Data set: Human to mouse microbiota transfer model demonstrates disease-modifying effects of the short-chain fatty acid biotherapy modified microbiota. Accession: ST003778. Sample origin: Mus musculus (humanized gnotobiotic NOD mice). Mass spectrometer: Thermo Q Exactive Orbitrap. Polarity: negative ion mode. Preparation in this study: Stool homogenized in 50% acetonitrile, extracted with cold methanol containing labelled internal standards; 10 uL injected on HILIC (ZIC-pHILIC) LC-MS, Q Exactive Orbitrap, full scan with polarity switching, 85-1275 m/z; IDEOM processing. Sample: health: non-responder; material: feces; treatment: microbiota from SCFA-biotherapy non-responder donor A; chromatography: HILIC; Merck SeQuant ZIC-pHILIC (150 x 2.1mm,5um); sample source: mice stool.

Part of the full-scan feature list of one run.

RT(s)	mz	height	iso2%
1001	138.941	1.2e6	-
1001	200.903	5.5e5	-
1001	139.503	3.4e5	-
1001	280.013	7.4e5	-
1001	336.818	6.2e5	-
1001	504.164	3.7e5	-
1001	292.827	3.3e5	-
1001	135.018	2.7e5	-
1002	115.003	2.6e6	-
1002	220.887	2.2e6	-
1002	298.861	7.1e5	-
1002	97.984	3.1e5	-
1002	398.817	2.9e5	-
1004	260.041	4.2e5	-
1004	204.913	4.2e5	-
1004	285.085	3.8e5	-
1004	714.476	3.1e5	-
1004	238.887	3.0e5	-
1005	247.130	2.0e6	-
1005	238.859	8.7e5	-
1005	389.159	7.4e5	-
1005	229.046	7.3e5	-
1005	227.019	5.1e5	-
1005	452.331	3.5e5	-
1006	162.947	1.3e6	-
1006	193.035	1.1e6	-
1006	141.973	5.3e5	-
1006	140.979	3.0e5	-
1006	119.001	2.7e5	-
1007	216.916	1.0e6	-
1008	154.915	1.7e6	-
1008	260.905	1.2e6	-
1008	513.328	6.0e5	-
1008	156.913	2.9e5	-
1009	273.061	8.6e5	-
1009	489.302	5.9e5	-
1009	276.853	4.6e5	-
1010	351.039	4.6e5	-
1010	230.126	4.5e5	-
1010	345.214	3.2e5	-
1010	715.471	2.9e5	-
1011	503.161	1.7e6	-
1011	255.075	1.4e6	-
1011	320.844	3.5e5	-
1011	145.014	3.1e5	-
1012	451.328	1.1e6	-
1012	279.017	8.1e5	-
1012	283.081	6.3e5	-
1012	177.931	3.3e5	-
1012	541.116	6.4e5	-
1012	222.885	3.6e5	-
1013	217.035	4.4e5	-
1013	250.093	2.8e5	-
1013	271.046	2.7e5	-
1014	156.939	6.0e5	-
1014	446.189	5.1e5	-
1014	194.997	4.0e5	-
1015	189.051	4.4e5	-
1015	544.187	4.2e5	-
1015	241.002	3.8e5	-
1016	200.942	8.0e5	-
1016	394.184	3.8e5	-
1018	289.152	9.5e5	-
1018	287.052	5.9e5	-
1019	225.099	3.2e5	-
1021	307.071	2.9e6	-
1021	487.305	1.7e6	-
1021	345.027	5.9e5	-
1021	306.113	4.0e5	-
1021	418.182	4.0e5	-
1022	263.115	1.2e6	-
1022	635.203	4.7e5	-
1022	455.188	4.6e5	-
1023	713.473	6.6e5	-
1023	677.495	4.1e5	-
1023	233.114	4.8e5	-
1024	277.140	7.1e5	-
1024	433.194	4.1e5	-
1024	703.169	3.5e5	-
1025	355.102	2.3e6	8
1025	515.124	5.4e5	-
1025	339.129	5.3e5	-
1026	335.158	3.4e5	-
1027	393.058	3.9e5	-
1028	450.209	1.9e6	-
1029	419.177	6.0e5	-
1031	666.217	6.2e5	-
1031	438.125	3.6e5	-
1032	322.077	8.9e5	-
1032	291.156	8.0e5	-
1032	797.256	5.0e5	-
1033	389.167	1.5e6	-
1033	451.191	1.3e6	-
1033	191.019	3.7e5	-
1034	665.214	2.0e6	-
1034	400.147	2.9e5	-
1035	220.093	3.2e5	-
1036	325.107	3.3e5	-
1036	390.170	2.8e5	-
1037	380.076	7.4e5	-
1038	452.194	3.3e5	-
1040	239.056	1.4e6	-
1041	827.266	1.2e6	13
1041	226.035	3.4e5	-
1042	289.092	2.2e6	-
1042	959.309	3.8e5	20
1045	345.107	8.8e5	-
1045	351.098	8.3e5	6
1045	289.140	4.2e5	-
1045	461.188	1.6e6	-
1045	275.136	4.4e5	-
1045	276.120	4.3e5	-
1045	411.107	3.5e5	-
1046	179.056	4.8e5	-
1046	398.192	3.4e5	-
1049	420.155	1.8e6	6
1049	190.050	4.5e5	-
1049	251.140	3.3e5	-
1049	198.041	2.7e5	-
1050	329.133	4.6e5	-
1050	740.493	4.0e5	-
1050	424.195	3.3e5	-
1051	381.108	2.7e6	7
1052	989.319	6.2e5	-
1052	96.970	5.8e5	-
1052	402.199	3.0e5	-
1055	463.204	3.4e5	-
1057	95.986	7.5e5	-
1057	275.088	4.0e5	-
1059	241.059	6.3e5	-
1059	436.193	3.6e5	-
1061	456.135	3.1e5	-
1062	319.162	1.8e6	-
1062	251.023	2.7e5	-
1063	225.085	6.5e5	-
1064	295.049	8.7e5	-
1064	213.007	4.9e5	-
1064	274.104	3.0e5	-
1065	333.141	3.2e5	-
1067	534.157	3.0e5	-
1068	389.167	7.3e5	-
1069	241.012	7.2e5	-
1070	377.167	6.6e5	-
1077	379.092	1.2e6	-
1081	152.986	6.9e5	-
1081	178.965	4.3e5	-
1082	225.040	3.4e5	-
1083	380.076	1.4e6	-
1083	379.172	3.6e5	-
1083	349.161	2.7e5	-
1087	189.088	5.3e5	-
1089	225.007	1.9e6	5
1090	243.018	1.0e6	-
1091	357.139	3.1e5	-
1092	515.327	3.5e5	-
1095	381.108	1.9e6	5
1095	514.324	1.2e6	-
1095	299.136	2.7e5	-
1098	96.960	1.6e6	-
1100	244.166	1.7e6	-
1100	217.976	7.0e5	-
1101	96.960	1.8e6	-
1103	168.981	7.5e5	-
1103	241.002	6.0e5	-
1104	253.002	5.1e5	-
1105	96.960	2.2e6	-
1106	154.014	3.4e5	-
1107	244.046	3.3e5	-
1112	297.064	3.2e5	-
1112	172.958	2.9e5	-
1114	281.033	3.6e5	-
1116	286.023	3.8e5	-
1120	173.009	6.1e5	-
1121	182.997	8.2e5	-
1121	192.023	3.2e5	-
1122	220.976	3.9e5	-
1123	279.018	1.3e6	5
1123	301.023	4.3e5	-
1123	260.041	3.6e5	-
1125	175.025	4.0e5	-
1125	208.976	3.2e5	-
1126	98.956	6.0e5	-
1127	118.942	2.0e6	-
1127	194.927	1.2e6	-
1127	285.028	9.0e5	-
1127	152.917	8.0e5	-
1127	88.988	4.9e5	-
1127	136.940	4.0e5	-
1127	313.068	3.9e5	-
1128	216.909	6.3e5	-
1128	158.934	4.0e5	-
1128	234.992	3.6e5	-
1128	355.033	2.7e5	-
1129	249.007	3.4e5	-
1129	264.018	4.8e5	-
1142	160.953	4.3e5	-
1143	349.161	1.2e6	-
1145	317.051	3.1e5	-
1152	381.108	9.5e5	6
1156	210.992	1.2e6	-
1161	261.007	1.1e6	5
1164	514.324	1.3e6	-
1165	254.013	7.4e5	-
1166	740.493	3.4e5	-
1169	515.327	3.7e5	-
1169	489.302	3.6e5	-
1170	488.308	2.7e5	-
1173	317.146	8.0e5	-
1176	168.981	7.8e5	6
1179	96.970	5.7e5	-
1182	302.052	1.0e6	3
1182	397.103	3.3e5	-
1189	487.305	9.4e5	-
1193	320.978	3.6e5	-
1193	227.020	1.0e6	3
1194	96.970	5.3e5	-
1194	381.108	3.2e5	-
1197	313.156	5.0e5	-
1198	234.992	4.7e5	5
1207	288.036	9.9e5	-
1220	96.970	5.2e5	-
1221	231.992	5.7e5	-
1225	307.151	5.1e5	-
1227	96.960	1.3e6	-
1229	334.035	3.3e5	-
1232	397.103	1.3e6	6
1236	338.172	2.9e5	-
1246	399.236	3.5e5	-
1248	409.220	3.1e5	-
1250	245.012	4.1e5	-
1251	201.135	3.3e5	-
1252	344.182	5.9e5	-
1253	713.473	2.8e5	-
1257	429.247	2.9e5	-
1257	351.203	2.8e5	-
1259	381.213	2.9e5	-
1263	467.223	2.9e5	-
1264	326.172	5.4e5	-
1264	398.192	3.0e5	-
1265	96.960	1.2e6	-
1265	327.203	1.2e6	-
1265	427.230	4.5e5	-
1268	416.203	7.6e5	5
1268	255.135	2.8e5	-
1269	225.124	4.1e5	-
1270	207.114	3.5e5	-
1272	229.119	2.7e5	-
1273	303.146	2.9e5	-
1276	345.178	8.1e5	-
1280	432.198	2.4e6	5
1280	342.166	1.3e6	3
1281	435.209	1.3e6	4
1284	237.124	5.3e5	-
1287	244.166	6.3e5	-
1287	131.082	5.9e5	-
1290	287.136	6.4e5	-
1290	227.115	5.3e5	-
1293	339.129	5.2e5	10
1296	301.139	2.9e5	-
1305	116.928	1.0e6	-
1305	194.906	3.9e5	-
1305	134.894	3.1e5	-
1329	96.960	7.4e5	-
1331	203.089	4.2e5	-
1332	487.305	8.1e5	37
1332	96.970	7.3e5	-
1332	451.328	5.3e5	5
1332	185.090	3.4e5	-
1333	219.066	6.6e5	-
1361	330.980	3.0e5	9
1364	96.970	5.8e5	-
1365	270.959	9.8e5	8
1401	514.324	2.7e5	-
1403	172.958	5.7e5	-
1408	131.082	1.3e6	-
1409	195.086	6.5e5	-
1409	229.062	5.6e5	-
1411	96.970	5.9e5	-
1412	183.112	4.2e5	-
1446	121.041	3.9e5	-
1552	190.918	3.4e5	-
1565	164.939	3.4e5	-
1572	256.890	3.2e5	-
1584	148.962	5.1e5	-
1591	134.961	5.4e5	-
1602	156.943	1.5e6	-
1614	222.915	5.1e5	-
1624	146.966	1.2e6	-
1624	167.931	7.4e5	-
1627	293.176	2.6e6	2
1627	96.970	2.0e6	-
1627	236.105	8.2e5	-
1627	98.967	7.8e5	-
1627	188.897	2.7e5	-
1628	208.934	1.5e6	-
1628	313.931	6.1e5	14
1628	286.912	4.2e5	48
1628	171.139	3.0e5	-
1629	235.953	1.8e6	-
1629	334.896	1.2e6	56
1629	258.916	1.1e6	-
1629	98.025	6.3e5	-
1629	154.947	6.2e5	-
1629	210.931	6.0e5	-
1629	113.035	5.0e5	-
1629	99.020	4.4e5	-
1629	107.025	4.2e5	-
1629	121.029	4.1e5	-
1629	232.924	4.1e5	-
1629	166.983	4.0e5	-
1630	172.958	1.8e6	-
1630	254.882	6.7e5	-
1630	122.036	6.3e5	-
1630	252.884	5.7e5	-
1630	125.035	5.6e5	-
1630	111.020	4.9e5	-
1630	108.020	4.2e5	-
1630	97.041	3.9e5	-
1630	137.035	3.2e5	-
1630	257.919	3.1e5	-
1630	102.056	2.7e5	-
1630	121.041	2.7e5	-
1631	95.980	1.5e6	-
1631	157.123	3.8e5	-
1631	134.973	3.4e5	-
1631	110.036	2.7e5	-
1632	276.931	4.1e5	-
1632	92.025	2.9e5	-
1632	109.040	9.4e5	-
1632	136.051	6.2e5	-
1632	148.051	3.5e5	-
1632	134.036	3.2e5	-
1633	127.051	3.1e5	-
1635	198.954	3.2e5	-
1638	138.019	3.1e5	-
1640	106.041	1.8e6	-
1640	531.255	5.0e5	-
1640	533.252	4.8e5	-
1640	115.076	2.9e5	-
1641	199.170	1.6e6	-
1642	94.993	4.5e5	-
1643	204.333	1.5e6	-
1645	221.154	2.1e6	-
1645	307.004	4.6e5	-
1645	276.197	4.3e5	-
1645	204.668	2.8e5	-
1646	220.147	5.4e5	-
1646	246.150	3.3e5	-
1646	267.025	2.7e5	-
1647	235.170	1.1e6	-
1647	488.308	8.6e5	-
1647	495.322	4.5e5	-
1648	235.121	2.0e6	-
1648	205.159	1.1e6	-
1648	237.124	7.2e5	-
1648	233.154	4.9e5	-
1648	288.156	4.7e5	-
1648	713.473	4.0e5	-
1648	261.137	2.8e5	-
1649	678.498	2.2e6	-
1649	292.191	9.7e5	-
1649	96.960	3.3e5	-
1649	309.173	2.7e5	-
1650	381.203	4.4e5	-
1650	699.477	3.5e5	-
1650	222.158	3.1e5	-
1651	489.302	1.1e6	-
1651	95.980	3.6e5	-
1653	103.040	3.3e5	-
1654	250.144	5.0e5	-
1655	162.329	2.8e5	-
1656	265.147	6.3e5	-
1657	473.310	6.5e5	-
1662	228.205	1.3e6	-
1679	106.041	1.4e6	-
1679	109.040	2.9e5	-
1694	106.041	8.9e5	-
1694	536.291	4.3e5	-
1699	535.288	1.4e6	-
1702	761.477	3.7e5	-
1709	537.287	5.4e5	-
1710	741.499	1.1e6	-
1711	106.041	4.3e5	-
1713	96.970	3.5e5	-
1717	150.002	1.1e6	-
1717	204.333	6.6e5	-
1719	307.004	3.5e5	-
1736	167.931	3.1e5	-
1742	106.041	1.0e6	-
1747	146.966	1.6e6	-
1834	106.041	1.3e6	-
1886	106.041	1.2e6	-
